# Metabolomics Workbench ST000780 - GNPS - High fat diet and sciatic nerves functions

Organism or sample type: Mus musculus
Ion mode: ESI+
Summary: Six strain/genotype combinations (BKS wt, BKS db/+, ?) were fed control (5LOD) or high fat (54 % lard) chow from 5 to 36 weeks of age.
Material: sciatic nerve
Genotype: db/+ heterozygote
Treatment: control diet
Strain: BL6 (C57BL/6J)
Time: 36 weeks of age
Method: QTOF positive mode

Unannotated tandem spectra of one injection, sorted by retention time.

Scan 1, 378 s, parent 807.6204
big peaks, >30%: 184.0745 185.0770. mid-size peaks, 10-30%: 804.9825. small peaks, <10%: 125.0011.

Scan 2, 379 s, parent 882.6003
big peaks, >30%: 605.5489 882.6002. mid-size peaks, 10-30%: 865.5770. small peaks, <10%: 184.0732.

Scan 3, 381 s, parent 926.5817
big peaks, >30%: 732.5512. mid-size peaks, 10-30%: 184.0737 926.5806.

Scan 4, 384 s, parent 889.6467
big peaks, >30%: 605.5478 790.5585 791.6574. mid-size peaks, 10-30%: 629.6052 742.4785 809.6696 829.5081. small peaks, <10%: 262.2534 611.5960 628.6029.

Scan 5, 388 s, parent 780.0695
big peaks, >30%: 184.0739 597.4827 721.4744 758.5671 759.5724 760.5775. small peaks, <10%: 185.0775 575.5043 605.5483 721.5646.

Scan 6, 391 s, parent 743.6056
big peaks, >30%: 184.0724 602.5182. mid-size peaks, 10-30%: 601.5163 628.5354. small peaks, <10%: 600.5026 708.5743.

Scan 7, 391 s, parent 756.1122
big peaks, >30%: 184.0720 738.5870. mid-size peaks, 10-30%: 558.5124 558.5361 572.4669 576.5315 731.6081 753.5942 754.5333. small peaks, <10%: 614.5204.

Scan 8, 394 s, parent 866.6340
big peaks, >30%: 681.5814 808.5840. mid-size peaks, 10-30%: 184.0737.

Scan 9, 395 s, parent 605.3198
big peaks, >30%: 428.2530 575.3048 605.3154. mid-size peaks, 10-30%: 427.2518. small peaks, <10%: 117.0100 472.2275 554.3001 570.3358 588.3466.

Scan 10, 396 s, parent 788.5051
big peaks, >30%: 184.0732 603.5338. mid-size peaks, 10-30%: 647.5004 788.5005. small peaks, <10%: 745.4775.

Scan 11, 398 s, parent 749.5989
big peaks, >30%: 364.2622 365.2650 385.2752 386.2785 608.5130. small peaks, <10%: 184.0738 508.2827 509.2820 731.5168.

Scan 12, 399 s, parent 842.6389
big peaks, >30%: 784.5834. mid-size peaks, 10-30%: 184.0747 657.5802 842.6324.

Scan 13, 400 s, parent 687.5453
big peaks, >30%: 687.5413. mid-size peaks, 10-30%: 59.0628 499.4251 499.4418 611.4791. small peaks, <10%: 312.2762 431.0776 629.4797 678.9154 685.3495.

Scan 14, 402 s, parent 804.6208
big peaks, >30%: 619.5638 746.5673. mid-size peaks, 10-30%: 184.0734. small peaks, <10%: 605.5456.

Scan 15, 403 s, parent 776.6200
big peaks, >30%: 386.2762 591.5701 718.5729. mid-size peaks, 10-30%: 184.0738 385.2723 387.2810 390.2764 391.2813 635.5308. small peaks, <10%: 392.2847.

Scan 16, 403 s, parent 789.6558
big peaks, >30%: 731.6048. mid-size peaks, 10-30%: 184.0742. small peaks, <10%: 604.5380.

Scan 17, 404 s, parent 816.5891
big peaks, >30%: 758.5679 816.5865. mid-size peaks, 10-30%: 184.0738 631.5645.

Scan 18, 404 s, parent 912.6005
big peaks, >30%: 718.5715. mid-size peaks, 10-30%: 184.0730 832.6608 912.5978.

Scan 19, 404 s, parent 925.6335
big peaks, >30%: 731.6029 793.6711 811.6805 891.6381. mid-size peaks, 10-30%: 184.0736 631.6178 925.6285. small peaks, <10%: 613.6080.

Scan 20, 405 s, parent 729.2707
big peaks, >30%: 264.2686 549.5433 711.5934. mid-size peaks, 10-30%: 265.2727 531.5325 548.5423 710.5929. small peaks, <10%: 282.2801 530.5340 567.5516.

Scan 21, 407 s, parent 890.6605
big peaks, >30%: 792.6692. mid-size peaks, 10-30%: 264.2689 630.6169 810.6796. small peaks, <10%: 612.6067.

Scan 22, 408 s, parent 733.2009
big peaks, >30%: 184.0730. mid-size peaks, 10-30%: 185.0758.

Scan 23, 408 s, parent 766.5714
big peaks, >30%: 625.5176 766.5629. mid-size peaks, 10-30%: 184.0732.

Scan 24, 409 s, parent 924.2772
big peaks, >30%: 792.6700 810.6765 890.6344 924.2645. mid-size peaks, 10-30%: 355.0678 371.0994 429.0862 445.1152 630.6171. small peaks, <10%: 889.2333.

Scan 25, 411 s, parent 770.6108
big peaks, >30%: 184.0730 572.5373 590.5466 752.5995 760.5801 761.5846 762.5877. mid-size peaks, 10-30%: 262.2527 629.5385 763.5947.

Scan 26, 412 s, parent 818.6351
big peaks, >30%: 760.5819. mid-size peaks, 10-30%: 184.0733 633.5785.

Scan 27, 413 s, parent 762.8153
big peaks, >30%: 184.0739 185.0765 186.0783. mid-size peaks, 10-30%: 760.1452. small peaks, <10%: 125.0004.

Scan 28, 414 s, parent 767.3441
big peaks, >30%: 184.0743 626.5223 760.5785. mid-size peaks, 10-30%: 625.5224 757.6266. small peaks, <10%: 478.3215 577.5083 626.5695 627.5298 762.5845.

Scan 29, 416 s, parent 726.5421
big peaks, >30%: 337.2732 339.2877 388.2600 585.5216 726.5384. mid-size peaks, 10-30%: 390.2762 462.2974. small peaks, <10%: 265.2517 290.2839 708.5308.

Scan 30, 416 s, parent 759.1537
big peaks, >30%: 184.0721 740.6002 741.6057. mid-size peaks, 10-30%: 264.2671 560.5411 561.5435 578.5427 579.5526. small peaks, <10%: 185.0760 734.5624.
